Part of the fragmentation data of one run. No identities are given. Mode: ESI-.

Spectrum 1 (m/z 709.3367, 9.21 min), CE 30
134.0380	215
192.0427	462
193.0524	550
349.2758	999
515.2704	340
517.2988	721
680.9229	193

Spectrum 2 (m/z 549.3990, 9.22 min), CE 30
121.3147	999

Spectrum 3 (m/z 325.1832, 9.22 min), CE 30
183.0120	999
184.0206	241
325.1866	778

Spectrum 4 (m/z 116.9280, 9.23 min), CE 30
100.9280	999

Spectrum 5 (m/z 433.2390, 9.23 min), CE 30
152.9955	999

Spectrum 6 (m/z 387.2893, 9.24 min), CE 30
118.0422	291
145.0282	652
387.2936	999

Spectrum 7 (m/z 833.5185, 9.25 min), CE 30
180.6293	92
765.5169	186
833.5192	999

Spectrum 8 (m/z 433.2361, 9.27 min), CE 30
152.9954	999

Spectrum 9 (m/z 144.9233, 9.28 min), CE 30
100.9333	999

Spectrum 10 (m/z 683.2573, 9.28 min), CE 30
255.2338	503
277.2184	999

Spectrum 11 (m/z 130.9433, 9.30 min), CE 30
100.9334	999

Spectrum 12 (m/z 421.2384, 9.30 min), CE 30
185.0215	999

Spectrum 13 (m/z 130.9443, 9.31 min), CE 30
100.9340	999

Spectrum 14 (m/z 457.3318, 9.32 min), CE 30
117.0343	300
161.0245	75
295.2495	87
313.2564	209
331.2663	55
385.3145	999
457.3311	368

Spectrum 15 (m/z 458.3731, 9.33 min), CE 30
117.0332	203
385.3159	236
386.3185	999
458.3748	583

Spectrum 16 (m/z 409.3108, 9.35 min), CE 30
335.2382	118
409.3119	999

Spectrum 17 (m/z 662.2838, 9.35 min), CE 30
152.9963	623
171.0067	763
255.2353	999
256.2372	929
434.2374	620
662.2802	439

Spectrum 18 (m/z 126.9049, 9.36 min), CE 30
126.9046	999

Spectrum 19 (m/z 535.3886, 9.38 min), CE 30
489.3832	999

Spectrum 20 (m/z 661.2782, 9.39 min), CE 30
152.9956	838
171.0064	711
171.0990	58
227.0294	88
255.2327	999
279.2327	122
433.2368	416
661.2772	303

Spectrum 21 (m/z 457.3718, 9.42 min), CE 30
117.0344	102
196.2191	43
313.2575	219
331.2648	92
367.3089	58
385.3152	999
457.3717	281

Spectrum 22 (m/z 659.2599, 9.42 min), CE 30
152.9962	670
255.2311	999
423.2558	918
451.2775	373

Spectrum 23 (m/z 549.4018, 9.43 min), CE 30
503.3966	999

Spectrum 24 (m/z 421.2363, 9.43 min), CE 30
185.0214	999

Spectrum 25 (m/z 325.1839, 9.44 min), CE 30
149.0963	375
183.0122	999
325.1882	543

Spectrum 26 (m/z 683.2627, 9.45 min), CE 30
167.0132	68
255.2341	476
277.2170	999
423.2555	85
683.2586	65

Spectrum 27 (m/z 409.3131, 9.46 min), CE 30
133.3388	51
409.3100	999

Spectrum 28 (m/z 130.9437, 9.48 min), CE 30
100.9335	999

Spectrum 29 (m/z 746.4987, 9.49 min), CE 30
131.9437	400
710.5221	999
746.4948	451

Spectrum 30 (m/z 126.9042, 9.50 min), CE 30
126.9040	999

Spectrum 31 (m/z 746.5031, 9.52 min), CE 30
710.5323	999

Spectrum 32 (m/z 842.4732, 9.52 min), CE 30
100.9332	648
110.2129	95
130.9438	999

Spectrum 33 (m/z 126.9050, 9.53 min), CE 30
126.9041	999

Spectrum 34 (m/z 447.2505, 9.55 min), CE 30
279.2338	999

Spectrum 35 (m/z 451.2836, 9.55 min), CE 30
283.2645	999

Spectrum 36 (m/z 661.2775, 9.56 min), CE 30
152.9955	720
171.0066	613
255.2342	999
275.9754	143
279.2356	99
433.2388	166
661.2795	221

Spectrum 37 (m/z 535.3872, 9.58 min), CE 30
489.3829	999

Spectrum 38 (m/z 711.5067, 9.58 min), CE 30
277.2173	999
283.2649	447

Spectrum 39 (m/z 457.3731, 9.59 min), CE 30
313.2580	102
367.3048	128
385.0304	50
385.3156	999
457.3720	420

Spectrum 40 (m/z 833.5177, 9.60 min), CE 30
391.2236	119
833.5189	999

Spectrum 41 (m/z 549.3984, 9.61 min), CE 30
517.3508	999

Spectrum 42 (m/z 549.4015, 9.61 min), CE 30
503.3940	325
517.3539	999

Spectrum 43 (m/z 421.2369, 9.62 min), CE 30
185.0229	999

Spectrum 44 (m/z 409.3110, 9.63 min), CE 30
129.0211	140
409.3112	999

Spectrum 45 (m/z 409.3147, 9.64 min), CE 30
224.5360	45
409.3111	999

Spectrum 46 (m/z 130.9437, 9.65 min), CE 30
100.9328	999

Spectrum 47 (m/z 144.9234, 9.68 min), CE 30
100.9337	999

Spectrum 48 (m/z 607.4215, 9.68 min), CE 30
237.5953	999

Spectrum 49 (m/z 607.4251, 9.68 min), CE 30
170.5993	999

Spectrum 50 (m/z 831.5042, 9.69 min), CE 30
222.6511	172
831.5069	999

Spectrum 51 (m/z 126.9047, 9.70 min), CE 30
126.9045	999

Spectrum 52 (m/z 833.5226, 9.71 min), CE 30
833.5220	999

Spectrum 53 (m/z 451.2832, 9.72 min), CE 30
283.2644	999

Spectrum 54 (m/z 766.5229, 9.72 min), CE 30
730.5588	999

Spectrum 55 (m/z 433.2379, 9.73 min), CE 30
152.9962	999

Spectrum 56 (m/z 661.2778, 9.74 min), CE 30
152.9953	466
171.0060	623
255.2333	999
433.2359	204
661.2798	130

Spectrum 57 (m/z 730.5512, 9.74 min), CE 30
326.2669	999

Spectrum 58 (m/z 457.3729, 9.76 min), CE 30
313.2556	157
367.3066	88
385.3133	999
457.3737	345

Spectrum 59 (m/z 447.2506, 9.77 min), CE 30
279.2327	999

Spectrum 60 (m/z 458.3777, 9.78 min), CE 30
314.2598	343
386.3195	999
458.3737	577

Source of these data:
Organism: Ipomoea batatas
Instrument: Shimadzu LCMS-9030
Material: leaves
Strain: Jane
Method: reversed-phase C18, negative mode, Shimadzu LCMS-9030 qTOF
Extract: 80% methanol
Run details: chromatography: Reversed phase; Shim pack Velox C18 (100 x 2.1 mm, 2.7 um); number: 1
Title: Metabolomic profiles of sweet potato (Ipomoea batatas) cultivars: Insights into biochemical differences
